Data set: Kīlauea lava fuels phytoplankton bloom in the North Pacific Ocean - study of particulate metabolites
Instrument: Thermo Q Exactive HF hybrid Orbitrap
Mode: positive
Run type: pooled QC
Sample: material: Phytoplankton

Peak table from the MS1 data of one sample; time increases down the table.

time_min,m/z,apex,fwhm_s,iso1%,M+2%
5.11,123.0458,8.4e4,3,-,-
5.11,156.9907,2.4e5,3,-,-
5.12,111.0206,5.9e5,5,-,-
5.12,227.1277,3.6e4,3,-,-
5.12,188.5634,2.3e5,5,-,-
5.12,222.6190,5.3e4,8,-,-
5.12,99.0139,4.0e4,5,-,-
5.13,245.1384,7.1e4,3,-,-
5.13,304.6903,3.5e4,2,-,-
5.13,312.9430,3.2e4,113,-,-
5.14,109.0227,3.0e5,75,-,-
5.14,171.1014,3.6e4,3,-,-
5.14,157.0859,3.2e4,4,-,-
5.15,123.0458,9.6e4,3,-,-
5.16,195.0814,6.7e4,5,-,-
5.16,309.1123,5.1e4,3,-,-
5.16,221.0597,3.3e4,3,-,-
5.16,156.9907,2.5e5,2,-,-
5.16,268.0857,6.8e4,3,-,-
5.16,189.1122,4.4e4,3,-,-
5.16,175.5730,4.3e4,3,-,-
5.17,111.0206,6.1e5,2,-,-
5.17,155.0597,4.7e4,3,-,-
5.18,123.0458,8.9e4,1,-,-
5.19,111.5380,4.4e4,11,-,-
5.19,99.0140,3.6e4,4,-,-
5.20,102.1281,1.3e5,2,-,-
5.20,123.0458,1.0e5,5,-,-
5.20,652.4119,6.0e4,3,33,-
5.21,326.7094,3.1e4,2,-,-
5.22,111.0206,6.0e5,2,-,-
5.22,335.2226,3.7e4,4,-,-
5.22,102.0917,8.7e4,12,-,-
5.22,119.0857,3.2e4,3,-,-
5.23,141.9835,6.7e4,15,-,-
5.23,214.0639,3.1e4,37,-,-
5.25,183.9885,6.4e4,43,-,-
5.25,222.6195,5.0e4,8,-,-
5.26,156.9907,2.6e5,6,-,-
5.26,188.5634,2.1e5,1,-,-
5.26,245.9356,3.1e4,55,-,-
5.26,99.0140,3.4e4,3,-,-
5.28,111.0206,6.2e5,15,-,-
5.29,372.0633,3.3e4,22,-,-
5.29,156.9906,2.4e5,2,-,-
5.30,102.0420,4.5e4,5,-,-
5.31,202.1437,4.5e4,3,-,-
5.32,184.1332,6.8e4,3,-,-
5.32,99.0136,3.0e4,4,-,-
5.33,98.9951,9.0e4,386,-,-
5.33,348.9326,3.4e4,66,-,-
5.34,150.0852,8.5e4,4,-,-
5.34,233.0784,8.4e4,3,-,-
5.35,149.0597,1.7e5,3,10,-
5.35,94.5459,9.1e4,3,-,-
5.35,105.0339,3.3e4,5,-,-
5.35,95.0496,5.8e5,5,-,-
5.35,167.5484,7.1e4,6,-,-
5.35,211.0965,6.2e4,3,-,-
5.35,119.0855,3.0e4,4,-,-
5.37,357.2358,4.7e4,3,-,-
5.37,123.0458,1.0e5,6,-,-
5.38,188.5634,1.7e5,2,-,-
5.38,94.5460,7.3e4,3,-,-
5.39,102.0916,7.0e4,2,-,-
5.39,102.0426,4.3e4,12,-,-
5.42,151.0915,5.7e4,4,-,-
5.43,156.9907,2.6e5,8,-,-
5.44,123.0458,9.6e4,4,-,-
5.44,111.5222,6.6e4,25,-,-
5.44,141.9834,5.6e4,4,-,-
5.44,172.9962,3.2e4,9,-,-
5.45,99.0139,4.0e4,6,-,-
5.45,281.1747,4.5e4,3,-,-
5.46,316.1755,9.3e4,3,-,-
5.46,344.2068,6.4e4,3,-,-
5.47,119.0856,3.2e4,5,-,-
5.47,102.0917,7.5e4,5,-,-
5.47,141.9834,6.9e4,13,-,-
5.47,157.0858,3.2e4,14,-,-
5.48,156.9906,2.6e5,3,-,-
5.48,111.0205,5.4e5,1,-,-
5.49,123.0458,1.2e5,1,-,-
5.49,173.9597,3.2e4,62,-,-
5.49,222.6195,5.1e4,10,-,-
5.50,188.5634,1.8e5,7,-,-
5.50,94.5460,9.3e4,13,-,-
5.51,158.0029,6.4e5,11,-,-
5.51,111.0206,5.7e5,3,-,-
5.51,95.0496,5.4e5,7,-,-
5.53,188.5634,1.4e5,1,-,-
5.53,123.0458,1.5e5,6,-,-
5.53,99.0141,3.9e4,6,-,-
5.54,188.5634,1.9e5,3,-,-
5.55,156.9906,2.4e5,3,-,-
5.55,585.4001,7.9e4,2,41,-
5.56,218.1571,1.1e5,37,-,-
5.57,90.5074,3.6e4,38,-,-
5.58,111.0205,5.3e5,1,-,-
5.60,156.9906,2.5e5,3,-,-
5.61,188.5633,1.8e5,2,-,-
5.62,339.1579,3.7e4,3,-,-
5.62,209.0765,6.7e4,2,-,-
5.63,180.0730,1.7e5,12,-,-
5.63,111.5221,5.7e4,6,-,-
5.63,214.9000,3.0e4,3,-,-
5.63,278.0271,3.9e5,20,-,-
5.63,149.0234,3.3e5,122,-,-
5.63,216.0952,1.3e5,5,-,-
5.63,167.5484,1.3e5,10,-,-
5.63,189.0597,1.3e5,18,-,-
5.63,102.0917,8.8e4,10,-,-
5.63,293.9994,8.3e4,19,-,-
5.63,159.0304,8.0e4,22,-,-
5.63,142.0039,5.9e4,20,-,-
5.63,160.0228,5.6e4,16,-,-
5.63,317.0911,5.5e4,16,-,-
5.63,198.1853,4.4e4,7,-,-
5.63,199.0536,3.7e4,12,-,-
5.63,432.0571,3.6e4,13,-,-
5.63,214.0637,3.5e4,4,-,-
5.63,99.0140,3.5e4,5,-,-
5.63,134.0965,3.1e4,16,-,-
5.64,111.0206,6.1e5,4,-,-
5.64,188.5634,3.9e5,17,-,-
5.64,279.1591,1.3e5,7,-,-
5.64,199.1806,1.1e5,19,-,-
5.64,274.0896,1.1e5,4,17,-
5.64,259.1475,8.9e4,10,-,-
5.64,172.1525,6.7e4,10,-,-
5.64,228.2322,5.9e4,4,-,-
5.64,196.5497,5.7e4,12,-,-
5.64,236.0715,5.7e4,12,-,-
5.64,190.0582,5.2e4,10,-,-
5.64,186.1853,4.7e4,17,-,-
5.64,187.1263,4.4e4,6,-,-
5.64,329.0397,3.8e4,13,-,-
5.64,197.0200,3.2e4,5,-,-
5.64,345.0859,3.2e4,12,-,-
5.64,172.0378,3.1e4,80,-,-
5.64,123.0458,1.2e5,4,-,-
5.64,222.6208,4.3e4,3,-,-
5.64,112.0375,4.2e4,8,-,-
5.64,283.0060,3.2e4,7,-,-
5.65,102.0917,9.6e4,7,-,-
5.65,209.0767,8.9e4,13,-,-
5.65,213.2833,4.4e4,4,-,-
5.65,214.9003,4.2e4,3,-,-
5.65,102.0424,3.9e4,8,-,-
5.65,101.7688,3.1e4,14,-,-
5.66,156.9906,2.7e5,4,-,-
5.67,249.0951,7.5e4,3,-,-
5.67,315.0954,3.1e4,16,-,-
5.68,111.0206,5.5e5,2,-,-
5.68,158.0029,6.4e5,13,-,-
5.68,340.0720,4.3e4,15,-,-
5.68,99.0140,3.7e4,6,-,-
5.68,170.9798,3.5e4,3,-,-
5.69,123.0458,1.0e5,1,-,-
5.69,189.0651,3.2e4,17,-,-
5.69,255.2179,5.8e4,2,-,-
5.69,152.0386,3.2e4,11,-,-
5.69,190.5406,3.1e4,11,-,-
5.71,141.9833,6.4e4,4,-,-
5.71,123.0458,1.2e5,3,-,-
5.71,262.0495,3.9e4,18,-,-
5.73,214.0640,3.2e4,30,-,-
5.74,111.0206,5.7e5,4,-,-
5.74,119.0855,3.3e4,4,-,-
5.76,156.9907,2.4e5,4,-,-
5.76,111.5221,5.9e4,7,-,-
5.77,94.5460,9.6e4,8,-,-
5.77,213.2834,3.9e4,13,-,-
5.77,433.0294,3.0e4,6,-,-
5.77,102.0917,7.9e4,19,-,-
5.77,292.7227,4.6e4,2,-,-
5.78,141.9834,6.0e4,4,-,-
5.79,123.0459,1.2e5,6,-,-
5.79,104.0710,7.4e4,631,-,-
5.80,111.0209,5.4e5,2,-,-
5.80,99.5127,3.2e4,5,-,-
5.80,167.5484,8.4e4,20,-,-
5.80,183.9885,6.0e4,23,-,-
5.80,214.9003,3.7e4,9,-,-
5.80,172.9961,3.3e4,3,-,-
5.82,111.0206,5.7e5,2,-,-
5.82,222.6190,6.0e4,18,-,-
5.82,156.9906,2.4e5,1,-,-
5.82,111.0920,9.6e4,1,-,-
5.83,158.1540,3.1e4,33,-,-
5.83,99.0140,4.7e4,3,-,-
5.83,214.1154,3.3e4,29,-,-
5.83,240.1497,3.2e4,2,-,-
5.85,156.9906,2.3e5,1,-,-
5.85,218.2114,7.7e4,38,-,-
5.85,111.5221,6.9e4,3,-,-
5.85,141.9835,6.4e4,10,-,-
5.86,99.9878,3.7e4,64,-,-
5.86,342.8124,3.3e4,14,-,-
5.86,119.0856,3.2e4,5,-,-
5.86,158.0029,6.4e5,6,-,-
5.86,120.0238,2.1e5,18,-,-
5.86,99.0141,3.2e4,4,-,-
5.87,180.5437,3.4e4,4,-,-
5.88,172.9955,3.5e4,8,-,-
5.88,207.1431,3.5e4,3,-,-
5.88,197.0201,3.4e4,16,-,-
5.88,112.5199,3.2e4,5,-,-
5.88,198.0010,3.0e4,6,-,-
5.89,292.2019,5.4e4,3,-,-
5.91,209.1536,3.7e4,36,-,-
5.91,102.3007,3.4e4,24,-,-
5.92,111.5220,5.2e4,2,-,-
5.92,102.0427,4.4e4,8,-,-
5.92,297.1884,4.9e4,4,-,-
5.93,209.0767,6.2e4,11,-,-
5.93,125.0455,3.8e4,8,-,-
5.93,197.0200,3.4e4,2,-,-
5.94,99.0140,3.3e4,1,-,-
5.94,111.0206,6.2e5,7,-,-
5.94,111.5222,5.3e4,5,-,-
5.95,156.9907,2.5e5,4,-,-
5.95,222.6191,5.4e4,17,-,-
5.96,442.2591,2.3e5,3,33,-
5.97,188.5634,2.4e5,4,-,-
5.97,273.2068,1.3e5,7,38,-
5.97,181.0477,7.6e4,44,-,-
5.97,295.2381,7.3e4,3,-,-
5.98,453.3438,2.7e5,3,25,-
5.98,475.3259,9.2e4,2,34,-
5.98,227.1754,3.9e4,3,-,-
5.99,222.6205,4.7e4,4,-,-
5.99,296.9707,9.3e4,277,-,-
6.00,156.9907,2.4e5,3,-,-
6.00,141.9834,4.7e4,3,-,-
6.01,102.0426,4.2e4,8,-,-
6.01,184.0030,1.3e5,464,-,-
6.01,99.0140,3.6e4,4,-,-
6.02,158.0029,6.2e5,7,-,-
6.02,199.5656,3.2e4,7,-,-
6.03,102.0258,4.9e4,22,-,-
6.03,188.5634,1.9e5,2,-,-
6.04,111.0206,6.1e5,4,-,-
6.04,99.0141,3.7e4,2,-,-
6.05,218.1113,4.5e4,3,-,-
6.05,309.1748,3.4e4,1,-,-
6.06,264.1170,1.7e5,3,17,-
6.06,207.1241,9.4e4,4,-,-
6.06,172.9961,3.6e4,7,-,-
6.07,112.0183,4.3e5,184,-,-
6.07,156.9907,4.0e5,3,-,-
6.07,109.5219,2.7e5,180,-,-
6.07,303.8839,2.4e5,1,-,-
6.07,170.4693,2.3e5,1,-,-
6.07,275.8890,9.2e4,1,-,-
6.07,111.5222,9.1e4,3,-,-
6.07,270.9100,8.9e4,3,-,-
6.07,190.9826,8.2e4,2,-,-
6.07,141.9835,6.0e4,4,-,-
6.07,90.5074,3.2e4,19,-,-
6.07,169.5821,3.1e4,4,-,-
6.08,102.0916,6.7e4,1,-,-
6.09,156.9906,3.6e5,7,-,-
6.09,303.8838,2.2e5,1,-,-
6.09,158.9861,1.6e5,209,-,-
6.09,141.9834,9.6e4,3,-,-
6.09,214.9852,3.2e4,7,-,-
6.09,158.0029,5.9e5,4,-,-
6.10,197.0200,3.3e4,2,-,-
6.11,111.0206,5.5e5,3,-,-
6.12,355.7623,4.6e4,2,-,-
6.12,188.5634,2.0e5,10,-,-
6.12,155.9907,1.2e5,458,-,-
6.13,102.0426,4.9e4,6,-,-
6.14,141.9835,6.2e4,3,-,-
6.15,102.0917,7.5e4,5,-,-
6.15,99.0141,3.7e4,3,-,-
6.15,192.9763,3.1e4,138,-,-
6.15,222.6202,4.9e4,6,-,-
6.15,151.0052,3.3e4,39,-,-
6.16,123.0459,1.5e5,29,-,-
6.17,111.0205,5.9e5,5,-,-
6.17,120.0238,1.6e5,23,-,-
6.17,209.0767,5.4e4,11,-,-
6.17,99.0140,3.5e4,2,-,-
6.18,349.2648,5.8e4,2,31,-
6.18,214.9859,3.8e4,5,-,-
6.19,172.9961,3.4e4,6,-,-
6.20,99.0139,3.5e4,1,-,-
6.20,197.0198,3.1e4,2,-,-
6.21,95.0496,4.2e5,4,-,-
6.21,102.0917,6.9e4,3,-,-
6.21,272.1989,7.3e4,5,45,-
6.21,141.9834,6.0e4,10,-,-
6.22,236.1646,9.5e4,4,-,-
6.22,102.0253,3.3e4,6,-,-
6.24,156.9906,2.4e5,3,-,-
6.24,188.5634,2.0e5,2,-,-
6.24,125.0454,5.0e4,11,-,-
6.24,197.0198,3.4e4,3,-,-
6.24,99.0139,3.1e4,3,-,-
6.26,222.6188,5.6e4,9,-,-
6.26,111.0206,5.6e5,2,-,-
6.26,349.2648,5.7e4,2,-,-
6.26,214.9852,3.1e4,8,-,-
6.27,188.5634,2.0e5,5,-,-
6.27,103.0344,3.5e4,44,-,-
6.28,158.0029,6.0e5,17,-,-
6.28,183.9885,6.2e4,30,-,-
6.29,156.9906,2.4e5,1,-,-
6.29,102.0257,4.4e4,16,-,-
6.30,201.1462,7.4e4,57,-,-
6.30,566.4276,4.1e4,3,-,-
6.31,111.0205,5.9e5,4,-,-
6.31,304.6903,3.1e4,4,-,-
6.31,172.9958,3.3e4,7,-,-
6.32,201.1305,1.0e5,60,-,-
6.32,203.1276,4.6e4,2,-,-
6.32,323.1278,3.1e4,3,-,-
6.33,156.9906,2.3e5,3,-,-
6.33,361.1967,3.6e4,3,-,-
6.33,197.0195,3.1e4,2,-,-
6.33,181.9882,3.0e4,77,-,-
6.34,111.0205,5.7e5,1,-,-
6.34,214.9859,3.6e4,5,-,-
6.34,144.9960,3.3e4,13,-,-
6.35,101.7688,3.7e4,6,-,-
6.35,111.5220,4.6e4,2,-,-
6.36,111.0205,5.3e5,2,-,-
6.36,141.9833,4.0e4,2,-,-
6.37,188.5633,2.1e5,3,-,-
6.37,198.1488,1.6e5,3,-,-
6.37,216.1593,1.1e5,2,-,-
6.37,222.6208,4.5e4,2,-,-
6.37,170.1538,3.1e4,2,-,-
6.38,102.0917,8.6e4,13,-,-
6.38,296.1410,3.7e4,2,-,-
6.38,198.0172,3.6e4,88,-,-
6.39,95.0496,4.0e5,10,-,-
6.39,156.9906,2.6e5,1,-,-
6.39,188.5633,1.9e5,1,-,-
6.39,141.9834,5.7e4,3,-,-
6.39,304.2482,3.9e4,19,-,-
6.40,168.9606,6.5e4,638,-,-
6.40,286.9419,1.8e5,453,-,-
6.40,412.3043,6.3e4,3,-,-
6.40,111.5219,4.8e4,7,-,-
6.41,111.0205,5.1e5,3,-,-
6.41,240.1390,5.5e4,59,-,-
6.41,200.0328,4.3e4,84,-,-
6.41,197.0201,3.8e4,4,-,-
6.42,156.9906,2.4e5,6,-,-
6.42,141.9832,4.3e4,2,-,-
6.42,99.0140,3.5e4,8,-,-
6.43,188.5634,2.1e5,2,-,-
6.45,94.5459,1.0e5,3,-,-
6.45,102.3006,3.2e4,4,-,-
6.46,623.0075,3.3e4,1,-,-
6.46,625.0043,3.0e4,2,-,-
6.46,111.0205,5.6e5,1,-,-
6.46,169.0088,6.9e4,146,-,-
6.46,141.9834,5.2e4,6,-,-
6.48,95.0496,4.1e5,3,-,-
6.48,111.0205,5.2e5,1,-,-
6.48,188.5634,2.1e5,6,-,-
6.49,111.5221,5.3e4,3,-,-
6.49,99.0139,3.3e4,3,-,-
6.49,197.0194,3.1e4,3,-,-
6.50,202.1434,5.2e4,58,-,-
6.50,405.8069,4.2e4,2,44,-
6.50,157.0859,3.1e4,6,-,-
6.51,156.9907,2.3e5,3,-,-
6.51,171.1380,3.4e4,10,-,-
6.52,149.0233,2.3e5,12,-,-
6.52,440.3122,9.2e4,2,34,-
6.52,201.1499,1.5e5,61,-,-
6.52,197.0201,4.0e4,5,-,-
6.52,130.1591,3.2e4,152,-,-
6.52,99.0809,3.1e4,5,-,-
6.53,111.0206,5.6e5,3,-,-
6.53,99.0141,4.9e4,3,-,-
6.53,102.3008,3.2e4,3,-,-
6.53,158.0029,5.5e5,10,-,-
6.53,95.0496,3.6e5,3,-,-
6.55,218.1571,2.8e5,61,14,-
6.55,102.0425,4.7e4,7,-,-
6.56,188.5635,2.1e5,3,-,-
6.56,120.0238,1.3e5,39,-,-
6.56,141.9834,5.2e4,2,-,-
6.56,180.5437,3.4e4,3,-,-
6.56,111.5222,5.5e4,4,-,-
6.57,713.0666,3.1e4,19,-,-
6.58,387.1991,6.2e4,2,-,-
6.58,382.2437,4.9e4,2,-,-
6.58,141.9835,4.9e4,3,-,-
6.59,156.9907,2.4e5,4,-,-
6.59,155.9935,2.1e5,498,-,-
6.60,94.5459,1.1e5,4,-,-
6.60,197.0200,3.0e4,2,-,-
6.61,222.6210,4.9e4,2,-,-
